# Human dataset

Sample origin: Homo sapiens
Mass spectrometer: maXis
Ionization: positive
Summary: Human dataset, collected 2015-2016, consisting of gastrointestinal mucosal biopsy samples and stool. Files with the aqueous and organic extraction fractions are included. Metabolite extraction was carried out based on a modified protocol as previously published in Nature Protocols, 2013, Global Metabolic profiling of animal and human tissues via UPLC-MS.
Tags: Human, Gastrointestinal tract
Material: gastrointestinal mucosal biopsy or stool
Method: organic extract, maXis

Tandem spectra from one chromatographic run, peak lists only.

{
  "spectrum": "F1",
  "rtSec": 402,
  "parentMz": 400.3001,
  "peak_mz": [71.965, 95.076, 109.088, 115.953, 133.086, 144.087, 163.000, 184.052, 187.025, 204.028, 239.211, 295.170, 324.291, 328.957, 339.188, 340.191, 341.232, 400.301],
  "rel": [8, 9, 13, 9, 9, 21, 29, 27, 9, 9, 21, 9, 11, 9, 18, 9, 27, 100]
}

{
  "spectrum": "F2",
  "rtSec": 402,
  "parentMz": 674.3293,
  "peak_mz": [146.968, 147.972, 163.988, 175.080, 184.054, 192.085, 213.091, 247.177, 469.307, 470.312, 491.282, 492.284, 493.291, 535.313, 615.260, 616.262, 617.265, 674.330],
  "rel": [16, 14, 9, 10, 100, 11, 13, 11, 11, 10, 74, 21, 16, 15, 57, 25, 11, 43]
}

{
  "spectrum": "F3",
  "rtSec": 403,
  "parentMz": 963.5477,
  "peak_mz": [216.042, 310.281, 341.273, 342.276, 421.230, 464.269, 465.271, 482.279, 483.281, 484.283],
  "rel": [4, 5, 73, 15, 7, 21, 6, 100, 20, 3]
}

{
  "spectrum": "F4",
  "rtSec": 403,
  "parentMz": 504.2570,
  "peak_mz": [120.954, 136.918, 176.974, 184.057, 194.984, 290.904, 308.914, 341.272, 342.276, 381.260, 443.211, 459.171, 461.219, 462.222, 463.226, 477.184, 478.188, 504.256],
  "rel": [7, 4, 4, 3, 9, 5, 6, 42, 6, 6, 15, 4, 100, 23, 4, 11, 4, 12]
}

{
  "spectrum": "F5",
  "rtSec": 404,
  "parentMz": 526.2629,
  "peak_mz": [98.974, 104.096, 124.988, 154.996, 173.003, 184.056, 185.059, 267.242, 285.250, 341.272, 342.276, 354.266, 421.231, 506.307, 524.319],
  "rel": [5, 17, 9, 11, 7, 100, 12, 3, 3, 53, 14, 5, 5, 4, 12]
}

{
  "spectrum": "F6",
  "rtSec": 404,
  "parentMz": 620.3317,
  "peak_mz": [124.988, 184.056, 185.059, 331.922, 393.932, 413.935, 415.931, 455.944, 475.947, 477.943, 539.954, 540.957, 557.962, 620.332],
  "rel": [4, 100, 7, 3, 6, 4, 4, 5, 8, 11, 27, 3, 10, 4]
}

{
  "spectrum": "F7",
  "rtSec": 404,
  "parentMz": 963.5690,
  "peak_mz": [216.047, 310.287, 341.281, 342.283, 343.285, 421.238, 464.278, 465.281, 482.289, 483.291, 484.293],
  "rel": [7, 8, 100, 27, 3, 12, 40, 9, 85, 36, 5]
}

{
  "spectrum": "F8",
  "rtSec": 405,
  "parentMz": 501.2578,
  "peak_mz": [136.920, 184.058, 192.942, 194.987, 210.952, 290.911, 308.922, 341.278, 342.283, 346.934, 364.943, 443.220, 459.182, 461.228, 462.234, 477.189, 478.195, 495.199],
  "rel": [13, 10, 7, 16, 9, 12, 14, 52, 7, 6, 7, 11, 10, 100, 9, 27, 6, 5]
}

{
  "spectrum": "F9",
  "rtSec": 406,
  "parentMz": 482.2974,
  "peak_mz": [98.978, 155.000, 173.009, 216.048, 267.250, 310.290, 311.293, 341.285, 341.887, 342.286, 343.288],
  "rel": [5, 10, 4, 4, 3, 44, 8, 100, 4, 52, 5]
}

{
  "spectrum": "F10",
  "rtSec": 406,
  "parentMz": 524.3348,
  "peak_mz": [104.099, 124.991, 184.061, 185.064, 341.281, 506.325, 524.336],
  "rel": [12, 5, 100, 4, 5, 5, 21]
}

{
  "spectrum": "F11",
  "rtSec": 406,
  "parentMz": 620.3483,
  "peak_mz": [184.061, 185.064, 331.931, 393.944, 455.958, 475.962, 477.957, 539.968, 540.970, 557.978, 620.350],
  "rel": [100, 5, 5, 5, 6, 7, 12, 24, 4, 10, 6]
}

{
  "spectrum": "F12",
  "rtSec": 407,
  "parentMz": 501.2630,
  "peak_mz": [136.922, 176.979, 192.943, 194.990, 210.955, 290.914, 308.923, 341.280, 342.284, 346.937, 364.945, 443.224, 459.186, 460.190, 461.233, 462.233, 477.197, 478.203],
  "rel": [13, 6, 12, 14, 9, 15, 24, 51, 10, 8, 8, 18, 14, 7, 100, 11, 25, 7]
}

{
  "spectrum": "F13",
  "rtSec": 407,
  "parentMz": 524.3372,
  "peak_mz": [104.100, 124.991, 166.051, 184.063, 185.064, 258.092, 341.281, 506.324, 524.335],
  "rel": [39, 15, 5, 100, 13, 6, 10, 11, 28]
}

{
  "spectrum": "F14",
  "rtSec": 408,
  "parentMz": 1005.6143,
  "peak_mz": [104.099, 184.061, 506.324, 524.335, 525.337, 526.339],
  "rel": [7, 16, 3, 100, 23, 4]
}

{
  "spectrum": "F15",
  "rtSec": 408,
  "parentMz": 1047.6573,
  "peak_mz": [104.100, 184.061, 506.324, 524.336, 525.337, 526.338, 1047.660],
  "rel": [12, 24, 5, 100, 32, 5, 21]
}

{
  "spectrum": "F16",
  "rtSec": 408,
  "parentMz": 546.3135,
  "peak_mz": [104.099, 146.971, 341.280, 342.283, 487.244, 488.247, 489.249, 546.314],
  "rel": [21, 18, 16, 3, 100, 23, 4, 12]
}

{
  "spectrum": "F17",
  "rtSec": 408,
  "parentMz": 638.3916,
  "peak_mz": [104.100, 184.060, 185.064, 341.281, 524.332, 638.391],
  "rel": [4, 100, 7, 5, 9, 5]
}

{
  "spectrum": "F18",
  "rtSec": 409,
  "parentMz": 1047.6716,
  "peak_mz": [104.101, 184.063, 185.065, 506.329, 507.331, 524.342, 525.343, 526.344, 1047.671],
  "rel": [25, 37, 3, 11, 3, 100, 66, 10, 28]
}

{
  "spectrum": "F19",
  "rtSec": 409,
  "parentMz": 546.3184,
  "peak_mz": [104.100, 146.972, 341.283, 342.287, 487.249, 488.252, 489.254, 546.318],
  "rel": [29, 19, 18, 4, 100, 22, 4, 14]
}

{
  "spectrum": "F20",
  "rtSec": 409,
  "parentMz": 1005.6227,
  "peak_mz": [104.101, 184.062, 506.327, 524.338, 525.341, 526.344],
  "rel": [9, 16, 4, 100, 22, 5]
}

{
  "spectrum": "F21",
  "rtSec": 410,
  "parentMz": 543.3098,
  "peak_mz": [104.100, 146.972, 184.061, 341.283, 443.224, 487.249, 488.250, 506.326, 543.308],
  "rel": [32, 15, 4, 21, 4, 100, 10, 5, 3]
}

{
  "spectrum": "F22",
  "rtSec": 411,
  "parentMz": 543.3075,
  "peak_mz": [104.100, 146.972, 184.061, 341.281, 443.224, 487.246, 488.248, 506.326, 543.306],
  "rel": [33, 19, 6, 24, 4, 100, 12, 7, 4]
}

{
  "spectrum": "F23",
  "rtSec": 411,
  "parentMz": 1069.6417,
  "peak_mz": [104.100, 184.060, 342.300, 487.245, 488.250, 524.335, 525.340, 538.350, 543.298, 543.807, 546.117, 546.207, 546.314, 546.390, 547.316, 548.321, 627.424, 1069.638],
  "rel": [36, 14, 5, 52, 16, 29, 5, 4, 5, 5, 4, 4, 100, 5, 34, 7, 5, 14]
}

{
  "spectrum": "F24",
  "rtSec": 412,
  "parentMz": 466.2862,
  "peak_mz": [124.989, 154.995, 156.060, 294.289, 295.292, 312.297, 313.304, 377.163, 392.256, 448.275, 463.260, 464.263, 466.285],
  "rel": [4, 5, 3, 100, 22, 39, 6, 4, 5, 6, 63, 40, 11]
}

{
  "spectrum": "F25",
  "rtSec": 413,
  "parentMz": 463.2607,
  "peak_mz": [111.032, 127.028, 142.048, 156.061, 171.047, 184.058, 186.070, 199.078, 294.288, 294.357, 295.290, 312.297, 337.132, 338.138, 377.156, 392.255, 448.278, 463.261],
  "rel": [1, 1, 3, 2, 1, 1, 2, 2, 17, 1, 1, 6, 2, 1, 3, 1, 2, 100]
}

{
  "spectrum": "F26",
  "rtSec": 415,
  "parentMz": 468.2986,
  "peak_mz": [98.974, 112.987, 124.003, 142.011, 154.995, 155.166, 173.003, 174.009, 184.054, 294.285, 295.288, 312.296, 327.292, 328.296, 339.258, 425.259, 465.258, 466.276],
  "rel": [100, 25, 26, 54, 76, 16, 81, 16, 18, 61, 35, 19, 85, 21, 53, 76, 39, 26]
}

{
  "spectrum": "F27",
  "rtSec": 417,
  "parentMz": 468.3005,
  "peak_mz": [91.063, 98.974, 113.121, 124.004, 142.015, 154.996, 169.009, 173.005, 184.054, 294.288, 295.292, 296.297, 312.294, 327.295, 328.299, 339.257, 425.261, 465.263],
  "rel": [16, 100, 16, 20, 29, 57, 25, 26, 15, 92, 20, 13, 28, 46, 17, 50, 45, 15]
}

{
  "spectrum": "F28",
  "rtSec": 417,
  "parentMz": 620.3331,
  "peak_mz": [184.056, 185.060, 269.912, 331.923, 351.927, 373.930, 393.932, 413.936, 415.933, 455.944, 475.950, 477.944, 539.955, 540.957, 557.964, 620.332],
  "rel": [100, 4, 3, 5, 4, 4, 9, 7, 6, 7, 10, 15, 36, 5, 11, 3]
}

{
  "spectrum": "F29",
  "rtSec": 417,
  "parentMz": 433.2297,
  "peak_mz": [98.977, 107.081, 112.987, 132.073, 136.915, 140.054, 161.069, 169.009, 170.012, 184.056, 197.055, 228.915, 265.232, 319.196, 339.188, 357.188, 371.146, 392.265],
  "rel": [8, 8, 66, 10, 17, 12, 8, 100, 8, 33, 10, 9, 11, 10, 33, 11, 10, 8]
}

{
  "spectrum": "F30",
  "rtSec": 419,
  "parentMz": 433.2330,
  "peak_mz": [94.983, 112.991, 135.108, 136.923, 140.056, 159.106, 169.012, 170.015, 184.056, 226.116, 231.009, 252.011, 259.990, 312.964, 313.182, 319.202, 339.192, 395.266],
  "rel": [16, 34, 21, 16, 46, 16, 100, 17, 69, 19, 16, 14, 14, 17, 16, 29, 21, 15]
}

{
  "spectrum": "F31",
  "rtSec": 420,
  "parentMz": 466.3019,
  "peak_mz": [155.001, 294.298, 295.302, 312.307, 313.311, 392.268, 448.291, 466.300],
  "rel": [7, 100, 22, 25, 7, 6, 7, 11]
}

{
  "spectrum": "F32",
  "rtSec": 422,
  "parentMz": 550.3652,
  "peak_mz": [104.102, 124.995, 184.067, 185.069, 258.100, 367.306, 532.356, 550.366],
  "rel": [18, 7, 100, 6, 4, 5, 5, 22]
}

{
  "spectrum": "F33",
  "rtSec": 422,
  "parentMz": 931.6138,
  "peak_mz": [155.004, 294.304, 295.307, 312.314, 392.276, 448.301, 466.312, 467.314, 468.316],
  "rel": [3, 18, 5, 13, 4, 13, 100, 24, 5]
}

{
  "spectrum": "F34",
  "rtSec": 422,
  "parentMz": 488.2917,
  "peak_mz": [120.962, 136.924, 145.990, 176.984, 192.949, 194.993, 294.302, 295.308, 365.287, 427.242, 428.245, 443.211, 445.252, 445.320, 446.256, 447.255, 461.217, 488.292],
  "rel": [10, 5, 8, 43, 11, 12, 10, 7, 7, 7, 5, 6, 100, 6, 25, 6, 10, 13]
}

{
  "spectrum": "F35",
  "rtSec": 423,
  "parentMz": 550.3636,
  "peak_mz": [104.102, 124.994, 184.066, 185.069, 367.305, 532.354, 550.363],
  "rel": [15, 6, 100, 6, 3, 4, 17]
}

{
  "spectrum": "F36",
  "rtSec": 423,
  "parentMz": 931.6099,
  "peak_mz": [155.003, 294.303, 295.307, 312.312, 313.316, 392.275, 448.299, 449.301, 466.310, 467.311, 468.313],
  "rel": [3, 22, 7, 14, 3, 5, 13, 4, 100, 24, 3]
}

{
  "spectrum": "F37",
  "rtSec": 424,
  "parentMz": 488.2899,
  "peak_mz": [136.925, 145.990, 176.985, 178.985, 184.066, 192.950, 194.993, 228.965, 294.305, 313.314, 365.287, 366.291, 427.242, 445.247, 446.254, 461.213, 462.209, 488.287],
  "rel": [6, 12, 41, 5, 7, 7, 12, 6, 11, 5, 9, 5, 9, 100, 22, 9, 5, 17]
}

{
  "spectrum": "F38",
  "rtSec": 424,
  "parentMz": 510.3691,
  "peak_mz": [98.978, 104.103, 124.992, 155.001, 166.056, 184.064, 336.312, 341.290, 342.296, 367.302, 368.307, 370.320, 449.221, 466.307, 507.309, 508.310, 508.360, 510.368],
  "rel": [13, 85, 19, 32, 31, 100, 18, 61, 17, 84, 18, 14, 17, 25, 41, 40, 16, 98]
}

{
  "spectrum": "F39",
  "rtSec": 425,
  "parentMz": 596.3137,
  "peak_mz": [95.076, 115.032, 140.066, 171.053, 184.061, 189.062, 209.007, 267.249, 268.253, 301.117, 310.287, 341.281, 342.282, 395.281, 455.304, 456.307, 457.309],
  "rel": [4, 20, 3, 4, 21, 18, 3, 8, 4, 4, 4, 29, 9, 3, 100, 30, 6]
}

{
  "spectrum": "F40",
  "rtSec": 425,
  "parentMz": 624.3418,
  "peak_mz": [184.061, 393.942, 475.961, 477.954, 539.968, 557.977, 621.986],
  "rel": [19, 4, 4, 5, 13, 4, 100]
}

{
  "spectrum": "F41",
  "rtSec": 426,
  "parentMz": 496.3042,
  "peak_mz": [104.099, 155.873, 169.099, 184.060, 184.957, 216.058, 261.044, 285.094, 313.249, 323.196, 324.303, 341.276, 355.298, 356.299, 368.151, 413.296, 478.284, 496.301],
  "rel": [9, 6, 6, 100, 7, 7, 7, 7, 13, 6, 9, 10, 34, 11, 6, 16, 13, 12]
}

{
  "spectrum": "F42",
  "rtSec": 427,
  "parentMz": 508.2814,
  "peak_mz": [98.974, 104.095, 124.986, 136.981, 154.997, 166.043, 181.006, 182.009, 184.052, 216.039, 240.071, 291.134, 336.285, 341.267, 342.271, 367.279, 368.280, 508.274],
  "rel": [9, 35, 32, 7, 10, 10, 29, 8, 100, 8, 16, 8, 18, 65, 14, 95, 27, 19]
}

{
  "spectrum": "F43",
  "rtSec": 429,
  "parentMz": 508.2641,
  "peak_mz": [104.091, 109.083, 123.099, 142.042, 154.989, 166.039, 181.000, 182.978, 184.046, 240.064, 267.226, 276.093, 285.230, 341.253, 342.256, 367.265, 368.269, 369.240],
  "rel": [50, 18, 23, 14, 19, 22, 31, 14, 100, 16, 15, 13, 13, 67, 15, 73, 20, 19]
}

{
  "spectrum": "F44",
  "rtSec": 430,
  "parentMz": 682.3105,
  "peak_mz": [102.045, 124.983, 170.058, 184.048, 185.050, 245.096, 381.444, 392.245, 477.295, 495.288, 499.274, 500.270, 502.288, 504.271, 621.938, 623.249, 679.327, 682.305],
  "rel": [6, 7, 5, 100, 10, 6, 6, 6, 8, 5, 22, 8, 7, 5, 8, 8, 10, 16]
}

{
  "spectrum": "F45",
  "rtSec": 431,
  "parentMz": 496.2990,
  "peak_mz": [109.092, 154.997, 184.058, 216.048, 281.260, 299.268, 324.299, 325.300, 355.292, 356.294],
  "rel": [3, 7, 21, 3, 3, 4, 23, 5, 100, 31]
}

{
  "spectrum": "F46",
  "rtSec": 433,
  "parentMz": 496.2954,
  "peak_mz": [98.975, 104.098, 124.992, 154.996, 173.007, 184.057, 225.093, 321.306, 324.297, 325.296, 355.288, 355.346, 356.292, 357.293, 496.295],
  "rel": [4, 9, 3, 7, 7, 35, 4, 3, 19, 6, 100, 3, 28, 4, 3]
}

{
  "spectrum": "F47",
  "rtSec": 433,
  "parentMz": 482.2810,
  "peak_mz": [98.975, 104.100, 124.007, 124.996, 149.118, 154.998, 164.007, 184.056, 185.070, 198.042, 240.086, 267.241, 280.956, 310.281, 311.291, 341.274, 342.278],
  "rel": [8, 4, 6, 4, 4, 6, 3, 14, 3, 4, 3, 4, 3, 18, 3, 100, 24]
}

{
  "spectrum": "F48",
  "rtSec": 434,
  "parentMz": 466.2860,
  "peak_mz": [98.087, 140.070, 161.082, 179.958, 184.054, 195.995, 197.008, 294.288, 295.291, 312.297, 377.029, 387.213, 392.258, 409.137, 410.156, 448.275, 463.265, 466.288],
  "rel": [5, 5, 13, 5, 13, 6, 5, 100, 22, 20, 5, 5, 7, 9, 8, 5, 5, 11]
}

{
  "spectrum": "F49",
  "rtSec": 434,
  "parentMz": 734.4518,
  "peak_mz": [124.981, 184.044, 185.048, 549.286, 550.290, 673.261, 674.263, 732.328, 734.451],
  "rel": [3, 100, 7, 15, 5, 13, 5, 7, 6]
}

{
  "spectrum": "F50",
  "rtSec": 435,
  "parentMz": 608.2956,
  "peak_mz": [124.980, 125.037, 184.044, 185.048, 608.299],
  "rel": [6, 3, 100, 14, 12]
}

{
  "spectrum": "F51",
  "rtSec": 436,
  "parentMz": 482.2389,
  "peak_mz": [109.081, 136.893, 154.983, 184.039, 185.049, 216.024, 246.114, 304.180, 310.255, 311.260, 316.943, 339.232, 341.245, 341.311, 342.249, 343.248, 397.122, 421.215],
  "rel": [6, 5, 8, 7, 4, 10, 4, 4, 21, 8, 5, 6, 100, 4, 31, 7, 6, 4]
}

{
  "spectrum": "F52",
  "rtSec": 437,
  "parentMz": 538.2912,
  "peak_mz": [104.088, 124.979, 166.034, 184.041, 185.044, 258.065, 355.260, 538.291],
  "rel": [18, 4, 4, 100, 6, 4, 5, 15]
}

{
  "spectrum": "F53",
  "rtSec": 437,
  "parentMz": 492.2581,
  "peak_mz": [124.979, 137.052, 171.975, 184.043, 238.215, 260.987, 310.266, 320.274, 321.277, 322.283, 338.281, 339.282, 363.118, 418.236, 474.246, 475.249, 478.249, 492.259],
  "rel": [8, 5, 5, 35, 5, 5, 5, 100, 26, 5, 32, 11, 5, 21, 9, 6, 8, 18]
}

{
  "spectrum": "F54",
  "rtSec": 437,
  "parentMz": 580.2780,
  "peak_mz": [115.022, 154.989, 171.041, 173.056, 184.046, 189.049, 190.054, 208.991, 250.997, 294.273, 295.277, 307.255, 341.259, 392.236, 393.241, 439.279, 440.280, 441.286],
  "rel": [32, 13, 10, 10, 11, 81, 12, 15, 12, 50, 11, 11, 10, 71, 18, 100, 33, 8]
}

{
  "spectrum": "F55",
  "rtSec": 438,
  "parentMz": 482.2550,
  "peak_mz": [97.085, 109.084, 133.051, 136.911, 158.994, 163.088, 172.996, 184.048, 216.033, 222.132, 285.241, 310.267, 337.101, 339.243, 341.256, 342.259, 397.133, 476.270],
  "rel": [7, 10, 4, 4, 4, 6, 5, 18, 6, 4, 7, 20, 4, 7, 100, 26, 9, 4]
}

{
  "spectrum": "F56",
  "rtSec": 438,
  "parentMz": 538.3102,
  "peak_mz": [104.092, 105.097, 124.981, 166.039, 184.047, 185.049, 186.047, 313.161, 355.274, 478.260, 520.305, 538.311],
  "rel": [26, 4, 6, 3, 100, 9, 4, 3, 6, 4, 7, 15]
}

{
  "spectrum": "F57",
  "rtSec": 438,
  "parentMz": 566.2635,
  "peak_mz": [109.085, 156.117, 159.037, 175.034, 178.049, 184.045, 208.991, 236.979, 294.274, 295.273, 341.253, 381.279, 382.279, 392.236, 394.316, 425.264, 426.267, 427.276],
  "rel": [13, 18, 19, 16, 10, 36, 11, 16, 36, 15, 13, 32, 30, 31, 12, 100, 42, 11]
}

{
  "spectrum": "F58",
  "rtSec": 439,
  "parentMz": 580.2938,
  "peak_mz": [109.087, 115.026, 154.993, 173.061, 184.052, 189.055, 251.002, 267.235, 294.282, 295.285, 307.261, 341.269, 392.247, 393.251, 395.272, 439.290, 440.292, 441.298],
  "rel": [4, 7, 8, 11, 8, 45, 5, 9, 24, 7, 7, 9, 32, 7, 12, 100, 28, 8]
}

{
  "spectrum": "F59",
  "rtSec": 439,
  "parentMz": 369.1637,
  "peak_mz": [104.047, 107.072, 115.042, 117.056, 119.072, 120.075, 133.050, 135.064, 144.074, 157.089, 159.099],
  "rel": [4, 10, 3, 4, 100, 13, 10, 12, 4, 4, 9]
}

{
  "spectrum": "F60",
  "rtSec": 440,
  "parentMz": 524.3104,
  "peak_mz": [98.973, 104.095, 124.985, 154.992, 166.043, 184.052, 185.058, 186.052, 258.080, 321.171, 341.266, 354.257, 506.299, 521.285, 524.308],
  "rel": [7, 12, 11, 7, 7, 100, 7, 3, 3, 5, 35, 6, 7, 6, 12]
}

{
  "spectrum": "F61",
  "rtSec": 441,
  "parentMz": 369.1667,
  "peak_mz": [90.077, 91.044, 92.051, 105.060, 107.074, 117.056, 119.072, 120.076, 122.965, 131.071, 133.048, 135.065, 136.074, 137.080, 147.101, 159.100, 183.976, 223.008],
  "rel": [4, 6, 5, 7, 13, 5, 100, 11, 4, 4, 12, 15, 4, 4, 4, 12, 4, 6]
}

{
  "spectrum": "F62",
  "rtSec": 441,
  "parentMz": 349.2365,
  "peak_mz": [105.060, 107.074, 109.054, 121.962, 123.067, 124.072, 135.069, 147.102, 149.077, 161.117, 179.124, 180.128, 275.173, 293.179, 294.184, 313.225, 333.151, 349.234],
  "rel": [19, 21, 17, 12, 87, 14, 17, 12, 18, 15, 29, 15, 17, 100, 32, 13, 13, 51]
}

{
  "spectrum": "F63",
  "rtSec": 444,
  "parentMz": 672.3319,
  "peak_mz": [146.964, 184.049, 185.054, 489.287, 490.288, 613.260, 672.331],
  "rel": [4, 100, 12, 17, 5, 7, 13]
}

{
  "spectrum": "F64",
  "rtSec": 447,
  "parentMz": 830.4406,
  "peak_mz": [146.963, 184.049, 185.053, 647.398, 648.402, 649.405, 771.374, 772.379, 773.379, 830.440],
  "rel": [6, 48, 4, 100, 36, 7, 67, 27, 7, 59]
}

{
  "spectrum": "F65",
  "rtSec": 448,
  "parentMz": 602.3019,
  "peak_mz": [121.052, 123.064, 129.037, 137.044, 147.062, 154.993, 165.069, 181.066, 184.049, 211.069, 212.068, 239.096, 266.250, 279.226, 294.274, 319.054, 321.194, 461.296],
  "rel": [17, 28, 26, 56, 22, 25, 36, 16, 26, 100, 24, 29, 20, 48, 22, 18, 17, 26]
}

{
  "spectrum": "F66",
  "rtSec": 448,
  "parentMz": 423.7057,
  "peak_mz": [124.982, 154.989, 162.994, 184.049, 229.039, 240.065, 251.063, 269.070, 270.073, 287.080, 295.154, 333.130, 351.138, 352.141, 369.145, 387.155, 388.158, 419.203],
  "rel": [51, 42, 54, 85, 18, 21, 100, 85, 23, 27, 19, 23, 89, 26, 93, 47, 20, 25]
}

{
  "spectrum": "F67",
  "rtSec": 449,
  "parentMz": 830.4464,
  "peak_mz": [146.962, 184.050, 647.404, 648.406, 649.409, 771.379, 772.384, 773.387, 830.443],
  "rel": [6, 56, 100, 41, 7, 76, 36, 8, 67]
}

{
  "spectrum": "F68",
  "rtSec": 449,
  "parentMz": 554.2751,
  "peak_mz": [98.971, 106.036, 154.991, 172.999, 295.263, 369.290, 370.293, 371.294, 382.283, 383.287, 449.244],
  "rel": [6, 3, 18, 14, 4, 100, 21, 3, 13, 4, 6]
}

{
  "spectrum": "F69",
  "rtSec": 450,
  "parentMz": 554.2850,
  "peak_mz": [98.973, 154.994, 173.002, 295.267, 369.296, 370.299, 371.301, 382.290, 383.291, 449.254],
  "rel": [8, 19, 12, 5, 100, 27, 5, 13, 4, 5]
}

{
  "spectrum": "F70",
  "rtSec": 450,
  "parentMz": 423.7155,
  "peak_mz": [98.974, 124.984, 153.004, 154.992, 162.998, 166.047, 181.007, 184.053, 211.040, 229.048, 247.059, 269.076, 333.135, 351.145, 369.155, 387.159, 388.163, 419.209],
  "rel": [29, 34, 25, 35, 77, 37, 36, 63, 36, 72, 47, 48, 54, 80, 100, 66, 22, 36]
}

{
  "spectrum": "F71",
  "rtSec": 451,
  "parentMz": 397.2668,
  "peak_mz": [95.074, 124.986, 131.069, 145.087, 157.086, 173.077, 184.053, 193.174, 197.077, 211.092, 225.102, 227.119, 313.215, 339.182, 351.231, 352.234, 361.254, 379.261],
  "rel": [23, 42, 25, 52, 35, 42, 80, 26, 27, 36, 29, 31, 28, 29, 100, 30, 45, 42]
}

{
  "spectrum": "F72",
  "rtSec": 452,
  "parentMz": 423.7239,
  "peak_mz": [124.988, 136.919, 136.988, 154.995, 163.001, 166.046, 180.943, 184.056, 211.046, 229.055, 247.063, 333.145, 343.170, 351.151, 352.154, 369.162, 387.171, 419.218],
  "rel": [51, 30, 24, 45, 48, 23, 28, 82, 79, 95, 63, 70, 25, 80, 29, 100, 93, 35]
}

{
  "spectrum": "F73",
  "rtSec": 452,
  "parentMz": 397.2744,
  "peak_mz": [124.989, 128.051, 144.079, 145.087, 171.067, 173.081, 184.056, 187.096, 193.179, 197.118, 239.121, 313.178, 313.252, 321.184, 335.232, 351.235, 379.268, 397.271],
  "rel": [36, 15, 22, 31, 30, 19, 100, 14, 15, 20, 13, 13, 12, 12, 13, 47, 21, 16]
}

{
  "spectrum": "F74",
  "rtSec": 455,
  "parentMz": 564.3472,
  "peak_mz": [99.040, 104.102, 129.049, 155.006, 173.075, 174.081, 184.068, 194.995, 222.006, 294.309, 307.292, 341.291, 387.194, 392.282, 393.283, 423.338, 461.247, 562.295],
  "rel": [24, 8, 16, 15, 100, 7, 13, 9, 7, 14, 11, 10, 7, 34, 10, 8, 16, 9]
}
